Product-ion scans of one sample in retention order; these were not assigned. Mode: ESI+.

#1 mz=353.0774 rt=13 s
{"peak_list": {"347.081": 0.12,"306.078": 0.06,"305.071": 0.28,"275.063": 0.06,"265.060": 0.09,"264.062": 0.09,"263.061": 0.55,"257.050": 0.09,"247.049": 0.10,"246.052": 0.23,"245.051": 1.00,"227.039": 0.12,"221.052": 0.10,"215.040": 0.13,"203.040": 0.25,"197.029": 0.12,"187.044": 0.18,"185.029": 0.25,"183.050": 0.19,"175.045": 0.06,"174.044": 0.24,"173.030": 0.14,"169.034": 0.20,"167.018": 0.13,"161.029": 0.17,"155.018": 0.12,"143.019": 0.15,"97.028": 0.11}}

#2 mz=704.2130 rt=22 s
{"peak_list": {"366.110": 0.07,"365.105": 1.00,"363.099": 0.03,"362.096": 0.33,"353.091": 0.05,"343.123": 0.02,"325.112": 0.05,"281.071": 0.02,"272.065": 0.03,"163.060": 0.15,"145.049": 0.04}}

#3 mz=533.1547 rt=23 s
{"peak_list": {"381.072": 0.05,"364.092": 0.02,"363.097": 0.08,"363.064": 0.02,"362.096": 1.00,"354.091": 0.03,"353.093": 0.40,"344.085": 0.15,"332.086": 0.04,"323.074": 0.03,"321.049": 0.19,"282.073": 0.02,"281.070": 0.22,"279.039": 0.09,"273.065": 0.03,"272.065": 0.37,"263.059": 0.24,"261.026": 0.10,"254.054": 0.03,"242.054": 0.04,"227.049": 0.02,"201.008": 0.03,"200.044": 0.24,"191.038": 0.32,"182.032": 0.20,"170.035": 0.03,"97.029": 0.02}}

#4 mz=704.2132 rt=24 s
{"peak_list": {"366.109": 0.08,"365.105": 1.00,"363.099": 0.03,"362.096": 0.39,"353.092": 0.06,"325.113": 0.06,"281.070": 0.02,"272.065": 0.03,"163.060": 0.14,"145.050": 0.05}}

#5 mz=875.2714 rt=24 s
{"peak_list": {"534.158": 0.02,"533.655": 0.04,"533.154": 0.11,"363.097": 0.08,"362.097": 1.00,"353.092": 0.03,"281.071": 0.02}}

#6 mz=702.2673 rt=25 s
{"peak_list": {"365.106": 0.11,"363.099": 0.06,"362.096": 1.00,"353.091": 0.15,"344.084": 0.05,"343.123": 0.05,"325.113": 0.15,"281.071": 0.05,"272.065": 0.09,"263.060": 0.05,"163.060": 0.38,"145.049": 0.15,"127.039": 0.04,"91.039": 0.02}}

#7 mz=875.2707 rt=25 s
{"peak_list": {"533.656": 0.06,"533.154": 0.13,"363.099": 0.09,"362.096": 1.00,"353.091": 0.05}}

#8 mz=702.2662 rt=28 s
{"peak_list": {"365.106": 0.12,"363.100": 0.06,"362.097": 1.00,"353.091": 0.16,"344.087": 0.04,"343.124": 0.06,"326.114": 0.02,"325.113": 0.17,"281.069": 0.08,"272.065": 0.10,"263.059": 0.03,"191.040": 0.03,"164.063": 0.03,"163.060": 0.41,"145.050": 0.16,"127.038": 0.05}}

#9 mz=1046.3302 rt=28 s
{"peak_list": {"534.156": 0.05,"533.656": 0.20,"533.153": 0.52,"365.105": 0.12,"364.092": 0.02,"363.099": 0.10,"362.097": 1.00,"343.122": 0.03,"325.110": 0.04,"163.059": 0.03}}

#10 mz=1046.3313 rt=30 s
{"peak_list": {"534.157": 0.04,"533.658": 0.13,"533.155": 0.30,"365.103": 0.09,"364.092": 0.03,"363.099": 0.08,"362.096": 1.00,"343.124": 0.03,"325.112": 0.03,"163.059": 0.03}}

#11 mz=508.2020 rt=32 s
{"peak_list": {"365.106": 0.22,"302.053": 0.04,"273.064": 0.05,"264.067": 0.09,"191.042": 0.05,"186.068": 0.05,"170.970": 0.04,"168.099": 0.05,"166.085": 0.59,"163.060": 0.05,"153.030": 0.05,"149.057": 0.11,"145.046": 0.06,"138.057": 0.04,"121.085": 0.13,"120.080": 1.00,"103.052": 0.05}}

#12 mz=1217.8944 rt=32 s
{"peak_list": {"876.301": 0.05,"705.224": 0.02,"704.713": 0.04,"704.211": 0.12,"606.691": 0.02,"535.150": 0.03,"534.651": 0.05,"534.157": 0.12,"533.655": 0.42,"533.155": 0.93,"525.155": 0.02,"435.134": 0.03,"367.131": 0.02,"366.105": 0.04,"365.104": 0.17,"364.101": 0.04,"363.102": 0.09,"362.096": 1.00,"360.151": 0.05,"343.123": 0.06,"325.109": 0.06,"163.058": 0.05}}

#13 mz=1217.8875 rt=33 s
{"peak_list": {"876.280": 0.02,"704.717": 0.04,"704.209": 0.11,"535.150": 0.05,"534.669": 0.03,"534.158": 0.14,"533.654": 0.29,"533.153": 0.77,"365.106": 0.12,"364.088": 0.02,"363.098": 0.10,"362.098": 1.00,"360.148": 0.07,"344.125": 0.02,"343.124": 0.09,"325.115": 0.09,"163.060": 0.04}}

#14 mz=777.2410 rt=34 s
{"peak_list": {"437.129": 0.04,"436.140": 0.12,"436.083": 0.04,"435.126": 1.00,"435.018": 0.10,"433.018": 0.14,"397.039": 0.10,"366.115": 0.03,"363.092": 0.06,"362.095": 0.94,"353.086": 0.20,"337.017": 0.05,"332.085": 0.05,"321.049": 0.05,"299.019": 0.03,"295.005": 0.04,"288.998": 0.06,"281.067": 0.06,"276.997": 0.09,"273.065": 0.04,"272.069": 0.04,"268.061": 0.03,"265.069": 0.07,"264.063": 0.08,"256.026": 0.04,"216.971": 0.06,"191.044": 0.04,"91.042": 0.03}}

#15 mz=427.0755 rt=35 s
{"peak_list": {"321.049": 0.10,"307.033": 0.10,"297.050": 0.07,"280.047": 0.07,"279.040": 1.00,"263.034": 0.07,"261.027": 0.66,"255.069": 0.08,"249.027": 0.09,"247.982": 0.06,"237.023": 0.09,"219.016": 0.25,"213.008": 0.11,"207.108": 0.07,"207.018": 0.07,"203.024": 0.19,"201.008": 0.09,"191.032": 0.06,"189.005": 0.10,"182.995": 0.07,"179.021": 0.07,"177.004": 0.06,"175.036": 0.06,"165.011": 0.06,"161.012": 0.09,"152.991": 0.08,"143.019": 0.07,"98.979": 0.08}}

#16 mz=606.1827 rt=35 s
{"peak_list": {"435.122": 0.25,"381.068": 0.04,"365.100": 0.13,"363.101": 0.16,"362.096": 1.00,"353.099": 0.14,"344.086": 0.07,"333.050": 0.04,"321.051": 0.05,"282.075": 0.04,"281.069": 0.17,"279.042": 0.07,"272.065": 0.28,"264.066": 0.20,"263.064": 0.09,"255.064": 0.07,"251.060": 0.08,"239.052": 0.04,"235.070": 0.04,"228.054": 0.04,"226.037": 0.04,"203.034": 0.04,"191.038": 0.26,"182.031": 0.06,"152.056": 0.04,"143.015": 0.04,"97.027": 0.06,"91.042": 0.04}}

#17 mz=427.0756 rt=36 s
{"peak_list": {"362.099": 0.08,"342.792": 0.07,"321.052": 0.14,"280.041": 0.17,"279.040": 1.00,"262.028": 0.12,"261.029": 0.75,"246.064": 0.07,"238.038": 0.07,"237.029": 0.33,"219.017": 0.10,"213.004": 0.12,"203.023": 0.06,"201.007": 0.19,"191.037": 0.07,"190.012": 0.09,"189.008": 0.14,"185.008": 0.14,"177.002": 0.11,"173.956": 0.07,"170.996": 0.23,"162.993": 0.07,"161.008": 0.09,"158.993": 0.18,"140.988": 0.08,"139.057": 0.07,"135.001": 0.06,"102.054": 0.06}}

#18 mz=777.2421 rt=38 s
{"peak_list": {"740.144": 0.03,"739.160": 0.04,"620.107": 0.03,"611.045": 0.04,"518.147": 0.04,"452.071": 0.03,"436.121": 0.03,"435.128": 1.00,"435.007": 0.11,"433.019": 0.26,"426.144": 0.05,"415.040": 0.04,"397.044": 0.11,"364.087": 0.05,"363.120": 0.04,"362.097": 0.71,"353.089": 0.11,"337.020": 0.06,"321.045": 0.07,"307.017": 0.03,"302.081": 0.04,"281.068": 0.05,"277.002": 0.10,"272.066": 0.06,"267.045": 0.03,"266.065": 0.03,"264.066": 0.17,"200.045": 0.04}}

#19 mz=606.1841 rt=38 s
{"peak_list": {"483.111": 0.08,"441.145": 0.08,"436.122": 0.13,"435.126": 0.39,"426.109": 0.06,"406.127": 0.09,"376.155": 0.07,"365.104": 0.25,"363.096": 0.22,"362.097": 1.00,"353.098": 0.10,"346.079": 0.07,"344.092": 0.15,"323.070": 0.09,"321.107": 0.06,"321.061": 0.08,"279.038": 0.09,"273.081": 0.08,"272.069": 0.25,"264.069": 0.36,"255.066": 0.11,"246.062": 0.06,"242.052": 0.06,"237.094": 0.07,"236.053": 0.08,"224.046": 0.08,"191.042": 0.14,"182.032": 0.20}}

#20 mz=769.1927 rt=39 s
{"peak_list": {"623.044": 0.10,"622.031": 0.15,"604.145": 0.16,"603.145": 0.50,"543.125": 0.14,"485.099": 0.05,"484.112": 0.31,"483.211": 0.04,"483.103": 1.00,"441.090": 0.06,"428.079": 0.12,"427.132": 0.09,"427.076": 0.57,"393.073": 0.08,"381.088": 0.05,"368.149": 0.05,"367.064": 0.06,"365.097": 0.05,"362.097": 0.15,"321.048": 0.47,"280.119": 0.05,"279.036": 0.43,"261.022": 0.08,"256.080": 0.07,"255.069": 0.04,"163.057": 0.05,"148.061": 0.04,"145.049": 0.05}}

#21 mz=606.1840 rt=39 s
{"peak_list": {"543.016": 0.05,"483.135": 0.05,"435.124": 0.10,"365.107": 0.12,"364.127": 0.08,"362.094": 1.00,"353.091": 0.43,"333.050": 0.07,"321.099": 0.05,"321.051": 0.09,"303.046": 0.05,"293.067": 0.05,"281.073": 0.16,"279.040": 0.06,"272.058": 0.13,"269.011": 0.05,"264.067": 0.11,"264.025": 0.05,"263.062": 0.07,"261.029": 0.14,"255.063": 0.07,"251.058": 0.05,"242.051": 0.07,"191.038": 0.22,"182.032": 0.09,"174.031": 0.05,"173.030": 0.06,"167.027": 0.06}}

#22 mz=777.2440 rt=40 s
{"peak_list": {"436.129": 0.05,"435.128": 1.00,"435.018": 0.16,"433.018": 0.36,"426.129": 0.06,"417.110": 0.04,"415.052": 0.06,"397.045": 0.22,"383.060": 0.05,"379.030": 0.06,"365.107": 0.07,"363.098": 0.08,"362.096": 0.66,"362.031": 0.04,"356.001": 0.05,"353.082": 0.13,"344.074": 0.04,"337.019": 0.12,"295.016": 0.11,"282.017": 0.04,"277.999": 0.05,"277.004": 0.22,"268.079": 0.04,"264.070": 0.15,"245.982": 0.04,"217.984": 0.04,"182.033": 0.05,"147.095": 0.04}}

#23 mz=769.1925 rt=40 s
{"peak_list": {"622.022": 0.05,"604.157": 0.08,"603.143": 0.36,"541.609": 0.04,"485.100": 0.07,"484.108": 0.15,"483.102": 1.00,"459.035": 0.04,"455.100": 0.05,"428.081": 0.08,"427.078": 0.57,"425.060": 0.04,"393.078": 0.06,"381.077": 0.07,"367.086": 0.04,"366.109": 0.08,"365.106": 0.07,"362.095": 0.06,"351.057": 0.04,"321.048": 0.36,"307.043": 0.06,"301.999": 0.05,"297.044": 0.05,"280.098": 0.05,"280.046": 0.06,"279.042": 0.44,"261.031": 0.16,"249.037": 0.04}}

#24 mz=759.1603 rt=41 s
{"peak_list": {"723.187": 0.04,"604.230": 0.04,"604.148": 0.04,"603.141": 0.33,"543.111": 0.09,"485.118": 0.04,"484.109": 0.11,"483.101": 1.00,"444.056": 0.05,"437.052": 0.20,"436.051": 0.06,"435.065": 0.40,"425.815": 0.04,"419.047": 0.05,"417.047": 0.28,"410.993": 0.05,"403.069": 0.07,"393.072": 0.07,"365.109": 0.05,"322.047": 0.05,"321.049": 0.40,"315.056": 0.05,"291.060": 0.04,"280.040": 0.05,"279.039": 0.51,"261.028": 0.16,"201.005": 0.05,"140.067": 0.05}}

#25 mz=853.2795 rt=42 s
{"peak_list": {"690.169": 0.03,"671.065": 0.03,"601.114": 0.03,"513.169": 0.13,"512.171": 0.17,"511.163": 1.00,"508.151": 0.05,"483.110": 0.04,"441.525": 0.03,"435.118": 0.05,"428.989": 0.03,"402.057": 0.03,"395.102": 0.03,"394.061": 0.03,"376.035": 0.05,"369.021": 0.03,"366.138": 0.08,"365.103": 0.09,"362.092": 0.07,"337.098": 0.05,"299.020": 0.03,"279.037": 0.05,"271.047": 0.03,"205.087": 0.05,"204.089": 0.16,"200.048": 0.03,"186.075": 0.08,"144.068": 0.03}}

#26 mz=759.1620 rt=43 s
{"peak_list": {"759.158": 0.08,"604.151": 0.11,"603.441": 0.07,"603.146": 0.47,"543.118": 0.08,"513.675": 0.06,"484.111": 0.22,"483.099": 1.00,"451.070": 0.08,"437.048": 0.09,"436.053": 0.11,"435.057": 0.46,"420.051": 0.07,"419.039": 0.19,"417.043": 0.29,"393.069": 0.10,"366.102": 0.06,"365.101": 0.13,"364.097": 0.06,"362.086": 0.07,"359.033": 0.06,"322.061": 0.10,"321.045": 0.53,"311.010": 0.06,"279.039": 0.45,"262.030": 0.15,"261.028": 0.12,"168.062": 0.07}}

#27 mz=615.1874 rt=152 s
{"peak_list": {"606.072": 0.05,"597.091": 0.03,"502.999": 0.04,"494.367": 0.05,"489.972": 0.03,"425.039": 0.04,"424.985": 0.04,"420.042": 0.03,"420.003": 0.04,"393.471": 0.05,"387.434": 0.05,"379.426": 0.04,"365.955": 0.05,"348.800": 0.04,"344.999": 0.03,"340.027": 0.04,"338.169": 0.04,"338.107": 0.30,"337.104": 1.00,"335.908": 0.04,"323.062": 0.03,"319.079": 0.03,"301.077": 0.13,"279.094": 0.08,"267.012": 0.03,"252.093": 0.03,"233.032": 0.03,"209.949": 0.03}}

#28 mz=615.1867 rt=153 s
{"peak_list": {"598.191": 0.04,"523.027": 0.03,"513.038": 0.03,"482.049": 0.02,"423.101": 0.03,"401.039": 0.03,"395.101": 0.02,"339.221": 0.03,"339.108": 0.06,"338.109": 0.26,"337.105": 1.00,"323.067": 0.03,"320.089": 0.02,"319.075": 0.02,"303.068": 0.06,"302.077": 0.03,"301.076": 0.24,"283.117": 0.03,"279.085": 0.03,"200.983": 0.03}}

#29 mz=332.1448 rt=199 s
{"peak_list": {"322.141": 0.06,"314.941": 0.06,"295.199": 0.08,"290.915": 0.06,"278.947": 0.05,"276.147": 0.05,"275.158": 0.06,"272.922": 0.05,"269.035": 0.07,"263.007": 0.05,"246.966": 0.06,"234.936": 0.05,"229.078": 0.06,"227.210": 0.06,"222.875": 0.06,"218.862": 0.05,"211.100": 0.05,"190.963": 0.05,"186.886": 0.07,"170.934": 0.06,"170.126": 0.06,"167.020": 0.05,"165.895": 0.07,"158.984": 0.05,"150.065": 0.17,"149.059": 1.00,"146.998": 0.06,"105.034": 0.45}}

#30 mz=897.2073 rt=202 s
{"peak_list": {"897.212": 0.27,"882.428": 0.13,"871.423": 0.15,"868.184": 0.20,"867.935": 0.23,"853.692": 0.21,"668.392": 0.14,"581.355": 0.17,"557.284": 0.19,"556.271": 0.22,"441.208": 0.17,"372.235": 0.26,"371.231": 1.00,"370.168": 0.23,"343.232": 0.16,"327.160": 0.13,"313.146": 0.23,"309.160": 0.13,"299.176": 0.18,"295.141": 0.22,"258.140": 0.13,"240.133": 0.26,"211.143": 0.36,"197.165": 0.17,"195.110": 0.15,"183.148": 0.35,"157.098": 0.13,"116.071": 0.35}}

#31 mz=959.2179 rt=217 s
{"peak_list": {"936.662": 0.04,"930.947": 0.04,"876.288": 0.04,"874.722": 0.03,"858.915": 0.09,"858.403": 0.06,"787.854": 0.07,"783.596": 0.03,"759.338": 0.04,"729.356": 0.04,"712.588": 0.04,"673.334": 0.04,"627.298": 0.04,"372.163": 0.04,"338.109": 0.03,"337.097": 0.04,"288.185": 0.05,"287.184": 0.12,"286.176": 1.00,"277.166": 0.04,"217.078": 0.04,"212.145": 0.07,"211.142": 0.32,"189.125": 0.11,"184.151": 0.04,"183.150": 0.25,"143.127": 0.04,"101.068": 0.04}}

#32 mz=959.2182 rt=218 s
{"peak_list": {"956.095": 0.08,"862.933": 0.04,"858.655": 0.15,"850.433": 0.04,"831.152": 0.04,"825.626": 0.06,"812.348": 0.04,"799.835": 0.05,"788.365": 0.05,"766.375": 0.04,"734.578": 0.04,"658.747": 0.05,"657.825": 0.04,"637.732": 0.05,"614.394": 0.04,"533.056": 0.04,"500.311": 0.06,"385.262": 0.04,"337.097": 0.06,"311.226": 0.04,"287.178": 0.12,"286.174": 1.00,"225.121": 0.04,"211.145": 0.21,"183.149": 0.26,"171.112": 0.07,"144.119": 0.04,"86.100": 0.04}}

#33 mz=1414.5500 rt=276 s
{"peak_list": {"1414.541": 0.76,"1361.796": 0.17,"1361.763": 0.17,"1361.509": 0.44,"1361.255": 0.28,"1361.018": 0.17,"1308.728": 0.19,"1143.653": 0.21,"975.615": 0.19,"863.475": 0.16,"862.477": 0.23,"762.457": 0.19,"552.314": 0.60,"454.241": 0.16,"453.248": 0.58,"424.306": 0.16,"423.299": 0.33,"395.304": 0.24,"354.178": 0.44,"311.216": 0.43,"310.211": 1.00,"226.119": 0.28,"214.163": 0.17,"213.158": 0.33,"211.144": 0.67,"198.126": 0.16,"185.165": 0.49,"183.148": 0.94}}

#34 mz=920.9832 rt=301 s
{"peak_list": {"716.351": 0.12,"698.358": 0.16,"697.373": 0.12,"629.325": 0.12,"624.372": 0.27,"511.287": 0.13,"507.216": 0.15,"453.249": 0.18,"436.251": 0.22,"354.173": 0.13,"340.182": 0.11,"339.201": 0.14,"327.167": 0.11,"323.172": 0.16,"318.144": 0.11,"282.179": 0.15,"268.164": 0.17,"227.099": 0.11,"226.154": 0.18,"226.118": 1.00,"217.135": 0.14,"211.142": 0.38,"199.107": 0.14,"198.123": 0.27,"183.150": 0.40,"136.079": 0.12,"129.102": 0.19,"115.085": 0.20}}

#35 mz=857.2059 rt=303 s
{"peak_list": {"697.361": 0.17,"624.373": 0.27,"598.305": 0.16,"578.324": 0.15,"566.334": 0.15,"466.234": 0.15,"453.246": 0.28,"436.259": 0.18,"365.200": 0.15,"354.177": 0.25,"339.205": 0.15,"323.171": 0.32,"295.179": 0.16,"268.166": 0.18,"245.125": 0.21,"243.144": 0.18,"226.156": 0.24,"226.119": 1.00,"217.136": 0.17,"212.142": 0.23,"211.145": 0.68,"198.123": 0.25,"197.103": 0.16,"183.150": 0.32,"169.135": 0.21,"129.104": 0.15,"115.086": 0.24,"110.071": 0.16}}

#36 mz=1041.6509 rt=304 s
{"peak_list": {"636.300": 0.15,"624.374": 0.23,"566.328": 0.16,"533.307": 0.13,"515.762": 0.14,"473.231": 0.14,"453.253": 0.19,"437.267": 0.16,"436.255": 0.33,"410.233": 0.21,"408.260": 0.20,"327.169": 0.18,"324.230": 0.17,"323.170": 0.20,"299.203": 0.13,"268.166": 0.22,"233.129": 0.14,"227.117": 0.20,"226.118": 1.00,"217.136": 0.23,"212.144": 0.13,"211.144": 0.40,"199.138": 0.14,"198.125": 0.36,"197.126": 0.14,"183.147": 0.29,"136.073": 0.14,"120.078": 0.16}}

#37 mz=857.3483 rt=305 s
{"peak_list": {"770.462": 0.15,"640.382": 0.22,"624.367": 0.14,"598.304": 0.15,"565.316": 0.16,"507.226": 0.21,"453.239": 0.14,"448.226": 0.15,"436.253": 0.17,"410.240": 0.15,"354.179": 0.18,"327.168": 0.29,"323.171": 0.26,"309.148": 0.14,"245.128": 0.14,"233.128": 0.17,"228.136": 0.13,"227.167": 0.17,"226.156": 0.24,"226.118": 1.00,"217.132": 0.14,"211.145": 0.42,"198.124": 0.32,"183.149": 0.49,"169.136": 0.20,"115.085": 0.19,"110.070": 0.25,"101.071": 0.13}}

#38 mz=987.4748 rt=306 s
{"peak_list": {"862.483": 0.14,"698.368": 0.13,"640.879": 0.16,"640.377": 0.24,"626.384": 0.15,"624.370": 0.23,"598.302": 0.15,"533.306": 0.13,"511.289": 0.19,"507.222": 0.20,"453.243": 0.19,"436.254": 0.29,"408.260": 0.14,"354.179": 0.24,"327.166": 0.15,"323.172": 0.38,"309.154": 0.18,"280.164": 0.15,"226.152": 0.18,"226.117": 1.00,"212.144": 0.13,"211.143": 0.31,"198.123": 0.16,"197.128": 0.19,"183.148": 0.44,"169.133": 0.13,"110.070": 0.16,"101.070": 0.13}}

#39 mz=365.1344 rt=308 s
{"peak_list": {"357.217": 0.04,"329.215": 0.04,"326.869": 0.04,"324.224": 0.04,"317.186": 0.04,"307.045": 0.04,"305.092": 0.04,"285.034": 0.04,"275.939": 0.05,"256.954": 0.04,"255.105": 0.08,"242.875": 0.04,"238.107": 0.09,"237.100": 1.00,"235.968": 0.05,"233.004": 0.04,"225.900": 0.04,"222.068": 0.04,"220.096": 0.04,"219.090": 0.20,"215.039": 0.04,"201.076": 0.10,"183.066": 0.04,"160.993": 0.04,"147.031": 0.03}}

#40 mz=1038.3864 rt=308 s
{"peak_list": {"578.291": 0.16,"550.314": 0.14,"507.216": 0.15,"473.245": 0.18,"453.250": 0.22,"436.257": 0.36,"422.237": 0.13,"410.239": 0.16,"340.185": 0.15,"339.202": 0.21,"282.181": 0.14,"261.125": 0.21,"258.124": 0.13,"245.132": 0.15,"243.148": 0.14,"233.127": 0.16,"228.131": 0.18,"227.116": 0.14,"226.147": 0.29,"226.117": 1.00,"211.143": 0.33,"198.122": 0.28,"183.150": 0.41,"169.132": 0.14,"136.077": 0.15,"115.085": 0.26,"110.072": 0.15,"101.072": 0.22}}

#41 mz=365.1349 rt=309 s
{"peak_list": {"365.131": 0.13,"363.198": 0.07,"355.232": 0.06,"347.094": 0.09,"346.199": 0.06,"338.213": 0.06,"320.177": 0.07,"319.202": 0.07,"303.011": 0.06,"293.061": 0.09,"284.005": 0.07,"278.062": 0.07,"272.891": 0.07,"271.046": 0.06,"264.115": 0.06,"255.109": 0.14,"252.003": 0.08,"238.105": 0.06,"237.100": 1.00,"231.055": 0.08,"224.996": 0.07,"220.093": 0.09,"219.090": 0.27,"202.997": 0.06,"201.080": 0.15,"184.006": 0.06,"183.069": 0.12,"179.895": 0.07}}

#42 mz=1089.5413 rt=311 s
{"peak_list": {"1059.630": 0.13,"946.543": 0.16,"889.537": 0.13,"624.371": 0.20,"598.300": 0.21,"572.323": 0.15,"507.220": 0.13,"470.246": 0.17,"453.249": 0.14,"448.223": 0.12,"436.253": 0.31,"399.220": 0.38,"381.210": 0.27,"371.234": 0.19,"367.233": 0.18,"354.175": 0.19,"339.202": 0.20,"327.167": 0.23,"323.166": 0.26,"286.146": 0.12,"269.125": 0.12,"268.133": 0.29,"227.119": 0.12,"226.119": 1.00,"212.145": 0.13,"211.148": 0.23,"183.149": 0.63,"115.086": 0.15}}

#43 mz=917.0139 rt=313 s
{"peak_list": {"753.439": 0.21,"697.365": 0.25,"640.384": 0.34,"625.369": 0.17,"624.362": 0.15,"598.296": 0.22,"512.282": 0.22,"511.280": 0.23,"507.220": 0.15,"453.251": 0.18,"448.241": 0.18,"436.249": 0.29,"354.179": 0.25,"340.185": 0.18,"327.163": 0.16,"323.173": 0.22,"299.170": 0.16,"282.185": 0.15,"252.112": 0.16,"227.118": 0.17,"226.117": 0.83,"212.141": 0.29,"211.144": 0.47,"198.124": 0.15,"183.148": 1.00,"169.133": 0.18,"159.090": 0.17,"115.086": 0.17}}

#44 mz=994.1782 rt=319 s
{"peak_list": {"889.521": 0.12,"862.469": 0.13,"624.377": 0.13,"598.301": 0.19,"578.309": 0.14,"453.248": 0.21,"436.253": 0.13,"367.233": 0.12,"354.175": 0.18,"340.158": 0.17,"339.201": 0.12,"327.166": 0.12,"325.189": 0.13,"324.224": 0.14,"323.177": 0.13,"280.162": 0.12,"268.164": 0.15,"261.124": 0.19,"257.127": 0.12,"233.130": 0.24,"227.121": 0.13,"226.119": 1.00,"211.146": 0.36,"208.115": 0.13,"198.123": 0.23,"197.132": 0.14,"183.149": 0.38,"110.071": 0.13}}

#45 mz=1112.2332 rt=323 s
{"peak_list": {"721.431": 0.13,"624.368": 0.21,"613.321": 0.14,"572.323": 0.19,"566.319": 0.13,"549.344": 0.16,"512.290": 0.16,"480.311": 0.14,"473.236": 0.15,"453.241": 0.14,"440.244": 0.15,"437.252": 0.20,"436.261": 0.30,"408.264": 0.15,"367.233": 0.31,"341.180": 0.23,"323.167": 0.14,"280.171": 0.18,"268.163": 0.23,"227.117": 0.26,"226.118": 1.00,"212.140": 0.17,"211.144": 0.75,"207.111": 0.14,"198.120": 0.16,"183.148": 0.44,"169.133": 0.22,"115.088": 0.22}}

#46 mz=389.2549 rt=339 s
{"peak_list": {"389.252": 0.12,"387.195": 0.07,"322.164": 0.09,"321.157": 0.43,"303.148": 0.36,"291.145": 0.08,"285.141": 0.08,"283.140": 0.07,"266.166": 0.11,"266.127": 0.13,"265.134": 1.00,"247.123": 0.64,"229.180": 0.09,"229.110": 0.25,"225.060": 0.08,"223.048": 0.43,"211.101": 0.23,"192.985": 0.08,"191.025": 0.09,"189.094": 0.11,"179.001": 0.07,"174.134": 0.07,"167.024": 0.33,"155.143": 0.09,"149.013": 0.20,"130.999": 0.26,"121.033": 0.12,"112.027": 0.24}}

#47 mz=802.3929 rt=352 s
{"peak_list": {"728.697": 0.04,"671.072": 0.05,"644.920": 0.05,"635.036": 0.04,"622.019": 0.06,"604.322": 0.06,"581.362": 0.06,"579.091": 0.06,"563.977": 0.04,"556.294": 0.06,"543.352": 0.05,"499.061": 0.05,"495.350": 0.05,"478.060": 0.05,"448.126": 0.06,"437.193": 0.07,"407.069": 0.04,"395.072": 0.08,"371.169": 0.05,"338.280": 0.18,"337.272": 1.00,"286.066": 0.09,"277.026": 0.06,"268.049": 0.06,"220.037": 0.27,"206.092": 0.05,"184.109": 0.05,"143.073": 0.05}}

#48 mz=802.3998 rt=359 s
{"peak_list": {"766.441": 0.04,"766.375": 0.04,"607.066": 0.03,"604.323": 0.04,"587.314": 0.04,"586.314": 0.16,"563.057": 0.03,"562.845": 0.04,"558.310": 0.03,"557.306": 0.28,"556.305": 0.59,"539.292": 0.07,"538.293": 0.26,"478.315": 0.04,"415.111": 0.03,"410.023": 0.04,"350.148": 0.03,"340.184": 0.04,"339.276": 0.08,"338.276": 0.13,"337.273": 1.00,"295.085": 0.04,"294.071": 0.05,"170.083": 0.08,"155.009": 0.03,"152.070": 0.13,"99.978": 0.04,"85.029": 0.05}}

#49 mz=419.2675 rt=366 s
{"peak_list": {"419.270": 0.02,"401.251": 0.03,"288.146": 0.02,"283.141": 0.10,"266.134": 0.09,"265.132": 1.00,"248.122": 0.07,"247.122": 0.51,"229.111": 0.16,"211.101": 0.11}}

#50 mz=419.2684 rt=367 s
{"peak_list": {"283.145": 0.11,"266.135": 0.11,"265.132": 1.00,"248.126": 0.05,"247.120": 0.51,"230.113": 0.03,"229.111": 0.14,"211.099": 0.12}}

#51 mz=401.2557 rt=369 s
{"peak_list": {"399.325": 0.05,"389.087": 0.05,"345.196": 0.05,"341.228": 0.10,"339.220": 0.08,"327.188": 0.05,"309.178": 0.19,"307.145": 0.06,"297.169": 0.06,"287.074": 0.05,"283.145": 0.14,"275.101": 0.05,"266.130": 0.11,"265.131": 1.00,"250.068": 0.05,"249.157": 0.15,"247.120": 0.67,"244.982": 0.05,"229.113": 0.20,"229.009": 0.07,"211.101": 0.12,"189.967": 0.05,"153.014": 0.05,"151.032": 0.05,"148.960": 0.05,"133.965": 0.04,"115.956": 0.05,"72.960": 0.06}}

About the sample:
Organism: Homo sapiens
MS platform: maXis
Material: breast milk
Clinical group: healthy
Method: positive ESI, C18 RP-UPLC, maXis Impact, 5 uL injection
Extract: methanol-water (4:1)
